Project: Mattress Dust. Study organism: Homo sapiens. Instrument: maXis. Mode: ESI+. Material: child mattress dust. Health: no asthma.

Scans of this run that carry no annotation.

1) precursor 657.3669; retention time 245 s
657.3674	100

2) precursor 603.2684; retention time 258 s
227.0576	39
228.0618	5
245.0693	47
246.0733	6
263.0808	38
264.0855	4
415.1631	100
416.1649	22
417.1675	10
433.1712	4

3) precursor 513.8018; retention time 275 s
133.0827	72
144.0784	64
177.1094	100

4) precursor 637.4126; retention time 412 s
637.4136	100

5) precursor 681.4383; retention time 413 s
679.4640	16
681.4391	100

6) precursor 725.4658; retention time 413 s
437.1939	5
725.4656	100

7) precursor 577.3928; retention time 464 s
577.3918	100

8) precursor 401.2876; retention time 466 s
296.2933	28
297.2981	6
401.2883	100

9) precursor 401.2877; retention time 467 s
296.2935	32
297.2950	12
401.2874	100

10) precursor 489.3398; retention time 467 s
423.1350	5
489.3400	100

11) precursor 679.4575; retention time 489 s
679.4593	100

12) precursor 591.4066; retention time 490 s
591.4073	100

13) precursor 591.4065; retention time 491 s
589.3660	2
591.4081	100

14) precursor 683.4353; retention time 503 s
683.4351	100

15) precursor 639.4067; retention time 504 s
639.4076	100

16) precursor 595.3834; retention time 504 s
509.2773	4
595.3816	100

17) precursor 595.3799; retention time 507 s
595.3792	100

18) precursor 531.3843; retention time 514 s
529.3571	8
531.3840	100

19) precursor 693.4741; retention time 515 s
693.4749	100

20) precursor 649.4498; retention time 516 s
649.4498	100

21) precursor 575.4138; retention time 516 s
575.4120	100

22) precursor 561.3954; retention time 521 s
561.3959	100

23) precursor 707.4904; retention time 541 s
707.4921	100

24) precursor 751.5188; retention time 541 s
751.5192	100

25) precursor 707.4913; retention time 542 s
707.4908	100

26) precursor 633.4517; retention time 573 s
633.4521	100

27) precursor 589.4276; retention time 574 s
589.4269	100

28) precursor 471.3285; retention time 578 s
251.0503	8
363.1713	4
413.3256	12
414.3291	4
469.3229	6
471.3267	100

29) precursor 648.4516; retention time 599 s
144.0720	100

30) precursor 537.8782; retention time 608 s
283.2632	6
463.2976	5
476.2586	6
535.2687	100
536.2715	51

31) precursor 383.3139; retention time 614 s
214.2503	3
368.3921	3
383.3137	100
